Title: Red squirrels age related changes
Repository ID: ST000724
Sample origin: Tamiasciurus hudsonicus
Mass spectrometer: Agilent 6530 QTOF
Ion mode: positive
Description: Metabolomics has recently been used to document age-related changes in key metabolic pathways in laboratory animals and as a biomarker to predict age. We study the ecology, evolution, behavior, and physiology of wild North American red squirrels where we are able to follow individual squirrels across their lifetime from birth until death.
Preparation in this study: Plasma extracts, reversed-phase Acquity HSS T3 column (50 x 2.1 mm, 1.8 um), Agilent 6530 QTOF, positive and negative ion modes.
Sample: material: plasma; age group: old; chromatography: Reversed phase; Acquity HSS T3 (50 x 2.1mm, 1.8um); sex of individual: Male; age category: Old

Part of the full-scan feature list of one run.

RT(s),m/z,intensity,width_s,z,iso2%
1338,522.797,4.8e3,2,-,-
1338,770.463,3.4e3,4,-,-
1338,815.511,5.4e3,6,-,-
1339,859.542,4.1e3,3,1,19
1339,903.566,2.7e3,4,1,-
1340,949.625,1.6e4,3,1,15
1340,971.607,6.0e3,3,1,-
1340,775.983,5.8e3,3,2,-
1340,528.320,8.0e3,4,2,-
1340,975.642,6.4e3,3,-,-
1340,476.276,6.2e3,4,-,-
1340,468.347,4.9e3,3,-,-
1340,534.310,4.4e3,3,1,-
1340,417.755,4.3e3,2,-,-
1340,507.316,4.2e3,2,-,-
1340,537.309,4.0e3,4,2,-
1340,298.144,3.9e3,5,2,-
1340,997.628,3.2e3,3,-,-
1340,778.991,3.1e3,3,2,-
1341,787.985,7.6e3,3,2,-
1341,268.650,4.3e3,7,-,-
1341,790.993,3.9e3,3,2,-
1341,796.975,3.4e3,4,2,-
1341,549.808,4.5e3,3,-,-
1341,812.993,4.1e3,3,2,-
1341,816.512,3.2e3,8,-,-
1342,565.330,1.2e4,2,2,-
1342,526.298,7.7e3,5,-,-
1342,302.641,5.6e3,4,-,-
1342,300.641,5.0e3,3,-,-
1342,574.315,4.4e3,3,2,-
1342,815.997,3.1e3,3,1,-
1342,301.642,1.1e4,3,2,-
1342,341.268,9.4e3,3,-,-
1342,484.435,4.5e3,3,1,-
1342,462.298,2.9e3,4,-,-
1342,630.311,2.8e3,4,-,-
1343,534.352,7.6e3,3,-,-
1343,349.270,3.8e3,3,-,-
1343,552.326,3.5e3,2,-,-
1343,626.296,3.0e3,3,-,-
1343,576.292,3.0e3,4,-,-
1343,586.309,2.9e3,5,-,-
1343,335.256,8.5e3,4,-,-
1343,304.654,6.9e3,2,-,-
1343,399.310,5.4e3,4,-,-
1343,556.339,4.9e3,3,-,-
1343,594.357,4.0e3,3,-,-
1343,309.242,4.0e3,4,-,-
1343,357.243,3.5e3,3,-,-
1343,116.986,3.0e3,5,-,-
1343,575.402,3.0e3,4,-,-
1344,385.292,1.3e4,4,1,-
1344,389.305,6.9e3,3,-,-
1344,311.257,3.9e3,3,-,-
1344,280.261,3.0e3,7,-,-
1344,553.326,5.9e3,3,2,-
1344,104.107,5.0e3,7,-,-
1344,483.810,4.2e3,2,-,-
1344,528.818,4.2e3,5,-,-
1345,473.346,1.4e4,3,1,-
1345,542.324,1.3e4,10,1,-
1345,606.308,5.4e3,6,-,-
1345,288.141,3.7e3,5,-,-
1345,550.816,1.5e4,4,2,-
1345,805.007,1.2e4,4,2,-
1345,810.988,1.1e4,3,2,-
1345,290.640,9.5e3,5,2,-
1345,560.312,4.8e3,6,-,-
1346,517.372,1.3e4,3,-,-
1346,288.641,7.8e3,6,2,-
1346,548.810,4.6e3,5,-,-
1346,803.501,4.5e3,3,-,-
1346,809.982,4.1e3,4,-,-
1346,354.410,1.3e4,3,1,-
1346,561.394,1.2e4,3,-,-
1346,556.441,3.4e3,4,-,-
1347,605.424,9.9e3,3,1,16
1347,520.807,9.1e3,4,-,-
1347,780.979,6.4e3,3,-,-
1347,529.297,6.2e3,2,2,-
1347,959.612,5.3e3,3,1,-
1347,649.448,8.5e3,4,1,-
1347,693.476,6.4e3,3,1,-
1347,409.237,6.4e3,3,1,-
1347,600.466,3.8e3,4,-,-
1347,535.830,3.4e3,7,-,-
1348,259.632,9.1e3,3,2,-
1348,737.501,5.0e3,3,-,-
1348,617.277,4.9e3,8,-,-
1348,970.668,4.8e3,3,-,-
1348,536.353,3.0e3,4,-,-
1348,449.324,3.5e3,5,-,-
1348,424.272,2.8e3,3,-,-
1349,487.358,6.7e3,10,1,-
1349,443.334,6.3e3,5,1,-
1349,602.294,5.2e3,4,1,45
1349,612.324,3.9e3,7,-,-
1349,116.986,3.6e3,9,-,-
1349,506.336,3.4e3,3,-,-
1349,490.310,3.0e3,3,-,-
1349,267.646,3.0e3,5,-,-
1349,531.382,5.9e3,7,-,-
1349,429.309,3.0e3,4,-,-
1350,308.190,1.2e4,3,-,-
1350,267.163,1.0e4,3,-,-
1350,326.164,7.4e3,3,-,-
1350,575.411,5.7e3,7,-,-
1350,469.315,5.1e3,5,1,-
1350,321.243,4.8e3,3,-,-
1350,619.437,4.5e3,8,1,56
1350,335.255,4.5e3,6,-,-
1350,305.662,4.2e3,3,-,-
1350,154.599,3.1e3,2,-,-
1350,328.159,3.1e3,3,-,-
1350,313.170,3.0e3,2,-,-
1350,663.462,4.0e3,8,1,-
1350,707.486,3.4e3,6,-,-
1351,585.376,8.2e3,3,-,-
1351,535.333,6.9e3,5,-,-
1351,438.300,6.9e3,3,-,-
1351,600.325,4.0e3,3,-,-
1351,401.268,3.5e3,3,-,-
1351,475.320,3.2e3,5,-,-
1351,388.760,3.0e3,3,-,-
1351,529.330,1.3e4,3,2,-
1351,197.119,1.1e4,3,2,-
1351,451.794,9.2e3,3,-,-
1351,263.237,8.7e3,3,1,-
1351,283.641,7.1e3,3,-,-
1351,304.155,5.3e3,4,-,-
1351,590.300,5.0e3,3,-,-
1351,373.310,3.6e3,3,-,-
1351,284.640,3.2e3,3,-,-
1351,540.319,3.0e3,4,-,-
1351,282.643,2.9e3,3,-,-
1352,372.312,1.1e4,3,-,-
1352,512.458,1.1e4,3,1,-
1352,468.310,1.0e4,3,-,-
1352,325.269,4.9e3,3,-,-
1352,339.289,4.5e3,3,-,-
1352,411.209,3.4e3,3,-,-
1352,490.295,3.4e3,2,-,-
1352,251.201,3.2e3,5,-,-
1352,391.330,1.5e4,3,1,-
1352,256.263,8.3e3,3,-,-
1352,141.959,8.2e3,9,-,-
1352,369.348,6.7e3,4,1,-
1353,260.658,4.3e3,2,-,-
1353,302.649,8.0e3,3,-,-
1353,567.341,7.3e3,4,2,-
1353,303.649,4.0e3,3,-,-
1353,301.650,3.7e3,3,-,-
1354,536.370,1.5e4,6,1,-
1354,333.240,1.2e4,6,1,-
1354,440.313,5.5e3,2,-,-
1354,628.314,4.3e3,3,-,-
1354,461.325,3.9e3,3,-,-
1354,413.766,3.6e3,3,2,-
1354,415.284,3.3e3,5,1,-
1354,399.770,3.1e3,3,-,-
1354,638.344,2.9e3,2,-,-
1354,558.353,1.5e4,5,1,-
1354,349.272,1.1e4,4,1,-
1354,432.774,1.0e4,3,2,-
1354,253.216,5.7e3,3,-,-
1354,473.328,4.9e3,7,-,-
1354,463.337,4.7e3,7,-,-
1354,677.455,3.3e3,5,1,-
1354,864.532,3.3e3,3,-,-
1354,870.552,2.8e3,3,-,-
1355,333.152,1.2e4,4,1,-
1355,301.212,1.1e4,3,1,-
1355,159.093,1.1e4,4,2,-
1355,475.337,1.0e4,6,1,20
1355,305.244,9.2e3,8,1,24
1355,491.333,7.2e3,4,1,27
1355,328.150,7.1e3,3,-,-
1355,243.211,6.5e3,3,-,-
1355,332.151,5.5e3,3,-,-
1355,374.156,4.8e3,3,-,-
1355,283.262,4.2e3,9,-,-
1355,339.148,4.1e3,2,-,-
1355,647.439,3.5e3,4,1,-
1355,441.315,3.0e3,7,-,-
1355,566.325,2.9e3,13,-,-
1355,329.152,2.8e3,3,-,-
1355,555.346,5.3e3,3,2,-
1356,604.315,6.2e3,7,-,-
1356,846.559,6.1e3,3,1,23
1356,840.540,6.0e3,3,1,-
1356,808.033,9.2e3,3,2,-
1356,805.023,8.7e3,3,2,-
1356,552.832,5.9e3,3,1,-
1356,614.342,5.3e3,6,-,-
1356,693.448,4.5e3,2,2,-
1356,858.520,4.4e3,4,1,60
1356,523.351,3.9e3,5,-,-
1356,814.011,2.9e3,2,1,-
1357,608.325,4.7e3,11,-,-
1357,551.336,3.8e3,3,-,-
1357,998.699,3.7e3,3,-,-
1357,240.099,3.5e3,3,-,-
1357,297.278,1.1e4,5,1,-
1358,704.446,5.3e3,4,1,28
1358,650.439,4.6e3,4,-,-
1358,313.273,4.0e3,4,-,-
1358,437.304,1.8e4,3,1,20
1358,335.255,1.7e4,3,1,-
1358,145.954,1.2e4,14,1,-
1358,619.429,4.7e3,4,-,-
1359,168.982,1.1e4,13,1,-
1359,466.330,8.4e3,3,1,-
1359,352.180,6.2e3,4,-,-
1359,535.352,4.6e3,6,2,-
1359,575.411,4.4e3,3,1,-
1359,663.455,4.0e3,4,1,-
1359,101.965,3.9e3,15,-,-
1359,357.240,3.8e3,3,-,-
1359,142.990,3.6e3,6,-,-
1359,127.957,3.4e3,8,-,-
1359,631.449,3.1e3,3,-,-
1359,455.316,2.8e3,4,-,-
1359,174.958,2.8e3,14,-,-
1359,649.451,2.7e3,7,-,-
1359,99.969,9.9e3,14,-,-
1359,140.995,8.8e3,14,-,-
1359,441.206,6.7e3,4,-,-
1359,349.271,6.4e3,2,-,-
1359,381.210,4.6e3,2,-,-
1359,287.235,4.2e3,3,-,-
1359,286.232,4.0e3,3,-,-
1359,443.205,3.6e3,2,-,-
1359,173.961,3.1e3,13,-,-
1360,379.284,5.2e3,3,-,-
1360,964.656,4.4e3,2,-,-
1360,574.385,3.7e3,2,-,-
1360,606.325,3.7e3,4,-,-
1360,257.228,3.1e3,3,-,-
1360,432.775,9.4e3,3,2,-
1361,808.032,1.5e4,5,-,-
1361,814.010,1.4e4,5,2,-
1361,553.830,8.1e3,5,2,-
1361,291.648,7.4e3,5,-,-
1361,551.831,4.3e3,6,-,-
1361,813.511,4.3e3,5,-,-
1361,311.664,4.1e3,6,-,-
1361,811.011,3.9e3,4,-,-
1362,506.361,4.6e3,3,-,-
1363,311.163,1.1e4,5,-,-
1363,813.010,5.0e3,5,-,-
1363,550.828,3.7e3,5,-,-
1363,290.650,1.8e4,5,2,-
1363,552.832,1.7e4,5,2,-
1363,504.307,1.6e4,4,1,-
1363,808.535,1.2e4,5,2,-
1363,522.330,7.5e3,2,-,-
1363,312.161,6.1e3,5,2,-
1363,289.649,5.9e3,5,-,-
1363,522.823,5.1e3,3,-,-
1363,544.849,4.5e3,4,-,-
1363,784.001,4.4e3,4,2,-
1363,548.829,4.3e3,4,-,-
1363,810.511,3.4e3,4,-,-
1363,807.021,2.9e3,5,2,-
1363,260.640,2.7e3,3,-,-
1364,619.295,1.0e4,6,1,-
1364,329.247,9.1e3,3,-,-
1364,627.469,4.4e3,3,-,-
1364,273.257,3.4e3,2,-,-
1364,651.323,2.8e3,6,-,-
1364,433.783,1.3e4,3,2,-
1364,361.168,1.1e4,4,-,-
1364,459.809,8.9e3,3,2,-
1364,897.544,3.8e3,4,2,-
1364,287.236,3.5e3,3,-,-
1364,854.009,3.3e3,4,-,-
1365,335.255,1.7e4,3,1,-
1365,614.344,1.1e4,3,-,-
1365,339.287,9.9e3,2,-,-
1365,343.194,8.9e3,3,-,-
1365,374.326,8.1e3,3,-,-
1365,623.428,6.7e3,3,-,-
1365,104.107,5.3e3,5,-,-
1365,872.572,3.6e3,3,-,-
1365,832.000,3.5e3,3,-,-
1365,941.566,3.3e3,3,2,-
1365,873.560,3.2e3,4,-,-
1365,898.033,3.1e3,4,-,-
1365,854.527,3.1e3,3,1,-
1365,919.554,3.1e3,5,2,-
1365,385.275,1.1e4,3,1,-
1365,604.314,1.0e4,4,1,42
1365,530.371,9.0e3,2,-,-
1365,556.369,8.6e3,3,-,-
1365,263.237,7.3e3,4,1,-
1365,363.291,6.8e3,3,1,-
1365,842.554,6.2e3,3,1,-
1365,693.456,5.2e3,3,-,-
1365,598.297,3.8e3,5,-,-
1365,556.852,3.5e3,3,-,-
1365,695.448,3.4e3,4,-,-
1365,876.024,3.3e3,4,2,-
1365,831.511,3.0e3,4,-,-
1365,883.536,2.9e3,23,1,53
1365,521.349,2.9e3,7,-,-
1366,362.191,1.5e4,4,1,14
1366,542.323,1.4e4,3,-,-
1366,376.171,9.9e3,4,1,-
1366,309.241,7.9e3,3,-,-
1366,303.226,7.3e3,4,-,-
1366,848.578,6.7e3,5,1,-
1366,463.339,6.2e3,4,1,34
1366,629.438,6.2e3,3,1,-
1366,519.335,5.7e3,6,-,-
1366,455.319,5.5e3,3,-,-
1366,649.456,4.5e3,3,-,-
1366,610.406,4.3e3,4,-,-
1366,443.314,4.3e3,3,-,-
1366,289.251,4.2e3,3,-,-
1366,566.328,4.1e3,5,-,-
1366,497.349,3.8e3,12,-,-
1366,698.437,3.4e3,2,-,-
1366,868.567,3.2e3,4,1,43
1366,645.431,3.0e3,6,-,-
1366,449.225,2.8e3,4,-,-
1366,808.572,2.8e3,9,-,-
1366,473.327,2.8e3,6,-,-
1366,335.167,1.3e4,5,1,-
1366,508.344,1.1e4,2,1,22
1366,330.166,8.1e3,4,1,-
1366,631.452,7.2e3,11,1,-
1366,366.191,6.0e3,6,-,-
1366,271.242,6.0e3,4,-,-
1366,433.234,5.9e3,3,-,-
1366,365.200,5.0e3,4,-,-
1366,341.165,5.0e3,6,-,-
1366,611.420,4.4e3,4,-,-
1366,434.786,4.4e3,4,-,-
1366,360.221,4.0e3,5,-,-
1366,613.442,4.0e3,4,-,-
1366,475.335,3.9e3,11,-,-
1366,647.447,3.8e3,5,-,-
1366,605.446,3.7e3,4,1,-
1366,670.411,3.6e3,3,1,-
1366,672.420,3.5e3,2,-,-
1366,294.671,3.4e3,3,-,-
1366,708.440,3.1e3,3,-,-
1366,334.167,2.9e3,4,-,-
1367,479.337,1.3e4,4,1,17
1367,316.231,8.7e3,6,1,-
1367,160.101,7.5e3,5,2,-
1367,477.356,7.2e3,5,1,-
1367,180.614,4.4e3,6,-,-
1367,627.431,3.0e3,3,-,-
1367,621.413,3.2e3,5,-,-
1367,430.178,2.8e3,5,-,-
1368,428.790,7.6e3,4,2,-
1368,639.398,3.2e3,6,-,-
1368,721.508,9.3e3,3,1,-
1368,413.323,8.9e3,3,-,-
1368,765.532,7.3e3,3,1,-
1368,809.565,5.3e3,3,1,-
1368,458.345,4.9e3,3,-,-
1368,672.529,4.1e3,3,-,-
1368,307.201,3.1e3,3,-,-
1368,716.545,3.1e3,3,-,-
1369,633.458,1.5e4,4,1,-
1369,545.402,1.4e4,2,-,-
1369,589.430,1.3e4,3,1,15
1369,501.375,1.2e4,3,1,-
1369,677.478,1.2e4,3,1,-
1369,817.675,5.4e3,2,1,-
1369,584.471,4.3e3,3,-,-
1369,615.451,3.5e3,4,-,-
1369,416.279,3.2e3,3,-,-
1369,530.358,8.1e3,3,-,-
1369,273.258,3.9e3,2,1,-
1369,531.354,3.4e3,4,-,-
1370,488.311,1.3e4,3,-,-
1370,393.297,1.2e4,3,-,-
1370,508.374,9.4e3,3,-,-
1370,252.642,4.1e3,3,-,-
1370,126.986,2.8e3,13,-,-
1370,289.176,4.9e3,4,-,-
1370,182.968,4.4e3,6,-,-
1371,288.671,1.6e4,5,-,-
1371,496.343,7.9e3,15,-,-
1371,297.657,3.6e3,4,2,-
1371,618.326,3.5e3,6,-,-
1371,453.334,2.9e3,11,-,-
1372,377.302,6.5e3,4,1,-
1373,551.435,1.8e4,3,-,-
1373,379.279,1.3e4,4,-,-
1373,168.615,7.6e3,5,-,-
1373,700.453,6.9e3,3,1,-
1373,678.469,6.9e3,4,1,21
1373,393.293,6.1e3,4,-,-
1373,406.181,5.0e3,5,-,-
1373,635.455,4.3e3,3,1,-
